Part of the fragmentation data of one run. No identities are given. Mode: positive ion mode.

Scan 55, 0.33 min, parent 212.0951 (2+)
54.1281[1%]
58.0660[6%]
63.0134[1%]
70.0659[1%]
70.8216[1%]
72.0816[4%]
73.7280[1%]
76.9020[1%]
76.9281[1%]
76.9639[1%]
80.2801[1%]
80.3081[1%]
80.3894[1%]
80.4575[1%]
83.8861[1%]
83.9148[1%]
84.0027[1%]
86.3641[1%]
87.9608[1%]
88.0765[1%]
90.0921[1%]
101.0430[1%]
101.0880[1%]
101.1622[1%]
107.8813[1%]
111.7096[1%]
111.8033[1%]
123.0115[4%]
131.8470[1%]
153.7774[1%]
159.0657[1%]
168.0689[1%]
181.6851[1%]
195.0760[1%]
195.1135[3%]
212.0952[100%]

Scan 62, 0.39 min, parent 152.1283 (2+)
59.0500[100%]
73.0656[13%]
86.8509[3%]
89.0603[8%]
117.0915[16%]
135.1024[13%]

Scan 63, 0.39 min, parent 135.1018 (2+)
56.1974[22%]
58.9370[26%]
59.0500[100%]
64.4157[26%]
73.0655[95%]
73.3569[25%]
73.3738[28%]
76.5302[37%]
76.5837[30%]
77.9444[33%]
79.8942[28%]
79.9219[31%]
79.9273[37%]
79.9512[39%]
79.9678[24%]
79.9832[34%]
83.5152[29%]
83.5215[27%]
83.5464[26%]
83.5729[28%]
87.3073[25%]
87.3563[25%]
87.3619[24%]
87.4358[36%]
95.8708[26%]
95.8782[27%]
99.6102[25%]
100.5984[25%]
100.6064[24%]
105.6311[27%]
105.7380[25%]
111.1951[23%]
121.7849[28%]
131.3115[26%]
137.9231[29%]
153.1591[29%]

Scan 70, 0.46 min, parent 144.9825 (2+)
60.0453[6%]
62.9299[7%]
69.0707[13%]
72.0452[12%]
86.0971[100%]
121.9663[16%]
128.1072[71%]

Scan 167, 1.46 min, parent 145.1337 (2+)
60.0454[5%]
69.0706[12%]
72.0452[12%]
86.0971[100%]
121.9666[6%]
128.1072[77%]
145.1336[86%]

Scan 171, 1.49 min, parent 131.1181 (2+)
54.1230[3%]
58.2161[3%]
58.9314[5%]
66.7829[4%]
70.6913[4%]
72.0452[6%]
72.0815[48%]
75.6077[3%]
75.6680[4%]
77.8183[3%]
77.9375[4%]
78.6353[3%]
78.7298[4%]
78.8570[3%]
78.9393[4%]
86.3575[6%]
107.8718[4%]
114.0916[100%]
126.9880[3%]
131.1183[20%]
138.5576[3%]
144.2293[3%]

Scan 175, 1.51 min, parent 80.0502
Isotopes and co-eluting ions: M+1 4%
53.0395[1%]
80.0502[100%]

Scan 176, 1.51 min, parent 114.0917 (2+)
58.9342[1%]
68.0504[1%]
69.0707[6%]
72.5884[1%]
75.7119[1%]
78.8067[1%]
78.8279[1%]
78.8342[1%]
78.9100[1%]
79.0164[1%]
79.0404[2%]
79.0549[8%]
82.4890[1%]
82.5681[1%]
86.1255[1%]
86.1953[1%]
86.3602[1%]
94.7888[1%]
94.8265[1%]
96.0813[5%]
97.0651[1%]
99.3262[1%]
107.8757[1%]
114.0917[100%]
121.7761[1%]
121.7863[1%]
130.9357[1%]

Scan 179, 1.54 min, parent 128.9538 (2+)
62.9825[21%]
63.9016[1%]
72.4152[1%]
75.5483[2%]
75.5616[2%]
75.5748[2%]
77.9466[1%]
78.8034[1%]
78.8310[2%]
78.8355[3%]
78.8661[2%]
78.8721[2%]
78.8810[2%]
78.8948[2%]
78.9114[2%]
78.9471[1%]
82.3754[2%]
82.4137[2%]
82.4296[2%]
82.4438[2%]
82.4493[2%]
82.4705[2%]
86.1280[2%]
86.1595[2%]
86.2066[2%]
86.2170[2%]
90.2713[2%]
94.5598[2%]
94.6065[1%]
94.6255[2%]
96.2261[2%]
99.2249[2%]
99.2955[2%]
107.8791[2%]
121.7836[2%]
128.9537[100%]

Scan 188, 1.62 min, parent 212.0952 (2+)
58.0660[6%]
59.0500[1%]
64.4145[1%]
69.4312[1%]
72.0817[6%]
72.4230[1%]
77.9406[1%]
78.7419[1%]
78.7926[1%]
78.8100[1%]
78.8318[1%]
78.8421[1%]
78.8578[1%]
82.3718[1%]
82.3826[1%]
82.4045[1%]
86.0975[1%]
86.1082[1%]
86.1724[1%]
86.1903[1%]
88.0767[2%]
90.0921[3%]
90.2487[1%]
94.5327[1%]
99.2021[1%]
123.0113[3%]
131.1571[1%]
152.9794[1%]
168.0683[1%]
212.0952[100%]

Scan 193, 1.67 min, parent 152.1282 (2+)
59.0500[100%]
72.6437[4%]
72.6483[4%]
73.0656[18%]
75.7693[4%]
75.7962[3%]
79.0214[3%]
79.0999[5%]
79.1050[4%]
79.1291[5%]
82.6556[4%]
82.6868[3%]
86.3603[3%]
86.4042[4%]
86.4569[4%]
86.4626[3%]
90.5263[4%]
96.2212[4%]
117.0916[11%]
121.7772[3%]
135.1015[17%]

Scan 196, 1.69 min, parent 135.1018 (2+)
58.9371[25%]
59.0502[54%]
66.9255[25%]
69.7170[29%]
72.6393[29%]
73.0658[100%]
75.7627[48%]
75.8131[35%]
75.8176[27%]
77.9448[32%]
78.9837[28%]
79.0344[31%]
79.0811[28%]
79.0924[39%]
79.1066[31%]
79.1456[34%]
82.5844[34%]
82.6393[24%]
82.6455[47%]
82.6608[30%]
82.6929[28%]
82.7320[23%]
86.4442[41%]
86.4605[37%]
90.4814[32%]
90.5108[30%]
94.8649[25%]
94.8717[26%]
96.2246[32%]
96.2305[28%]
99.5762[26%]
104.5872[33%]
104.5951[28%]
107.8825[25%]
136.6102[31%]
151.7510[24%]

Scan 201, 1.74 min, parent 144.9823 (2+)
60.0452[5%]
62.9299[27%]
69.0707[12%]
72.0452[14%]
86.0971[100%]
121.9664[58%]
128.1072[78%]
144.9823[7%]

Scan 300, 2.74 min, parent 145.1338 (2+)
62.9298[5%]
69.0707[12%]
72.0452[10%]
86.0971[100%]
121.9664[11%]
128.1072[77%]
145.1337[86%]

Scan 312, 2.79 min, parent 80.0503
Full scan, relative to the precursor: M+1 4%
53.0395[2%]
80.0503[100%]

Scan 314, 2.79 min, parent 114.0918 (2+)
66.8105[1%]
69.0707[5%]
77.9078[1%]
77.9442[1%]
78.0209[1%]
79.0550[7%]
81.6551[1%]
85.1870[1%]
85.3784[1%]
89.2250[1%]
89.3976[1%]
93.5888[1%]
93.6700[1%]
96.0814[4%]
96.2206[1%]
97.0654[1%]
107.8713[1%]
114.0917[100%]
117.2860[1%]
121.7823[1%]
131.0324[1%]
131.0459[1%]

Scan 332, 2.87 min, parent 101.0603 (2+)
55.0551[100%]
58.9353[3%]
59.0500[32%]
77.9426[3%]
79.0304[4%]
79.2216[3%]
83.0498[20%]
86.3633[3%]
94.7952[3%]
101.0602[50%]

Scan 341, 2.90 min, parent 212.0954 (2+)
54.1259[1%]
58.0661[6%]
59.0501[1%]
72.0817[3%]
74.0611[1%]
75.1124[1%]
75.1400[1%]
75.1531[1%]
77.9410[1%]
78.3614[1%]
78.3682[1%]
78.3732[1%]
78.4069[1%]
78.4441[1%]
78.4583[1%]
81.9007[1%]
81.9714[1%]
81.9865[1%]
85.6557[1%]
85.6932[1%]
85.7576[1%]
86.3598[1%]
88.0763[1%]
89.7344[1%]
89.7485[1%]
89.7788[1%]
90.0921[3%]
103.7078[1%]
107.8775[1%]
121.7821[1%]
123.0116[3%]
131.7423[1%]
153.6651[1%]
184.4766[1%]
212.0952[100%]
217.7829[1%]

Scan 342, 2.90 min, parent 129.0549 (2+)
54.6998[3%]
55.0551[100%]
59.0501[18%]
64.4165[4%]
74.9048[5%]
74.9476[4%]
74.9601[4%]
74.9954[3%]
77.9427[4%]
78.1967[5%]
78.2078[4%]
78.2311[3%]
78.2416[4%]
78.2761[4%]
78.3353[3%]
81.7022[3%]
81.7106[4%]
81.7586[5%]
81.7904[4%]
83.0498[45%]
85.4591[4%]
85.4662[4%]
85.6890[4%]
86.3628[4%]
89.4873[4%]
89.5359[4%]
89.5425[4%]
89.5841[5%]
93.7808[4%]
96.2242[4%]
101.0601[39%]
103.5393[4%]
108.8699[4%]
111.0444[13%]
131.3962[4%]
138.5685[3%]

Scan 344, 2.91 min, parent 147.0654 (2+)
54.1233[17%]
55.0552[32%]
64.4107[16%]
64.9282[30%]
69.4900[14%]
70.6921[22%]
72.4380[16%]
77.7682[19%]
78.8371[20%]
78.8487[16%]
78.9050[18%]
78.9216[15%]
78.9263[17%]
82.3433[16%]
82.3785[17%]
82.4044[16%]
82.4504[15%]
82.5046[15%]
83.0495[17%]
86.1809[19%]
86.2074[19%]
86.2125[14%]
86.2647[15%]
86.3562[22%]
96.2199[15%]
96.2351[14%]
101.0603[100%]
105.0705[20%]
107.8681[17%]
111.0447[64%]
113.1845[14%]
123.9647[60%]
129.0543[17%]
131.9896[15%]
152.6352[17%]
159.0642[16%]

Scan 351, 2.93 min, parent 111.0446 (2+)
55.0187[8%]
55.0551[100%]
72.5701[5%]
72.5747[5%]
72.5797[8%]
72.5843[5%]
75.6947[6%]
75.7001[7%]
75.7052[5%]
75.7118[5%]
78.9829[5%]
79.0206[8%]
79.0261[7%]
79.0313[5%]
79.0460[5%]
79.0510[5%]
82.5299[6%]
82.5704[5%]
82.5762[7%]
82.5819[5%]
83.0499[100%]
86.3275[5%]
86.3597[5%]
86.3710[6%]
86.3773[8%]
90.4400[5%]
94.7085[5%]
94.7902[5%]
94.7975[7%]
94.8042[4%]
96.2228[6%]
99.4766[6%]
99.4843[6%]
99.5048[4%]
104.5110[6%]
111.0446[41%]

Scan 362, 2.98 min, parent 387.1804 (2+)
79.0550[7%]
95.0497[3%]
103.0547[4%]
105.0704[100%]
121.0651[6%]
387.1794[9%]

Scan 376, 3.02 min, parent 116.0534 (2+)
59.9911[94%]
70.0660[34%]
77.9391[3%]
88.0222[100%]
116.0532[11%]

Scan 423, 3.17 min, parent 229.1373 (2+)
55.0551[9%]
70.0659[10%]
83.0862[8%]
86.0065[11%]
88.0763[100%]
130.0322[23%]
142.0686[3%]
147.1169[4%]
193.1225[4%]
229.1371[58%]

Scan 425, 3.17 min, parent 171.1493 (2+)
55.0551[10%]
72.0452[38%]
83.0862[6%]
89.0716[35%]
171.1493[100%]

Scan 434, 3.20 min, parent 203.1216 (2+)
59.9911[20%]
86.0064[34%]
88.0222[27%]
107.8705[3%]
116.0531[98%]
130.0323[100%]
203.1253[13%]

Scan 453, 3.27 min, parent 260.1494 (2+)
57.0708[22%]
67.0551[4%]
71.0499[25%]
85.0655[42%]
103.0760[4%]
107.8744[3%]
109.0653[4%]
123.0442[4%]
137.0598[4%]
179.1061[7%]
197.1171[19%]
207.1011[4%]
225.1123[98%]
243.1228[100%]

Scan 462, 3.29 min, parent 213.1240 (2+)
55.0551[7%]
70.0659[18%]
83.0862[5%]
88.0764[100%]
114.0554[5%]
131.0816[8%]
213.1229[4%]

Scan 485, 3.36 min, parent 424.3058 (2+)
79.0549[3%]
81.0705[4%]
91.0549[5%]
93.0705[4%]
95.0862[3%]
105.0704[6%]
119.0858[5%]
131.0858[4%]
143.0856[4%]
145.1012[4%]
157.1015[3%]
159.1170[4%]
335.2367[9%]
353.2476[29%]
371.2581[98%]
389.2688[10%]
424.3059[100%]

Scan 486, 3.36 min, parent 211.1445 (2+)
67.0552[1%]
69.0707[1%]
70.0659[28%]
72.0451[1%]
77.9305[1%]
78.3564[1%]
78.4100[1%]
78.4149[1%]
81.0706[1%]
81.9676[1%]
85.6152[1%]
85.7238[1%]
85.7375[1%]
85.7786[1%]
86.0970[20%]
91.0547[1%]
98.0606[9%]
103.7389[1%]
105.0701[1%]
114.0916[1%]
121.7717[1%]
124.0763[1%]
125.0796[1%]
131.5212[1%]
133.1014[1%]
138.1279[2%]
147.1171[6%]
154.0741[1%]
165.1276[2%]
183.1490[6%]
193.1224[5%]
195.0911[3%]
196.0984[1%]
209.0766[1%]
211.1442[100%]
217.4097[1%]

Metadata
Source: Homo sapiens
Acquired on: Thermo Q Exactive HF hybrid Orbitrap
Preparation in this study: Stool polar metabolite extraction at 10 mg/mL; HILIC (SeQuant ZIC-pHILIC) LC-MS/MS on Thermo Q Exactive HF with data-dependent acquisition.
Material: feces
Clinical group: peanut allergic
Time: infancy
Sample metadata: allergic infant: Allergic infant; chromatography: HILIC; SeQuant ZIC-pHILIC (150 x 2.1 mm,5um)
Project: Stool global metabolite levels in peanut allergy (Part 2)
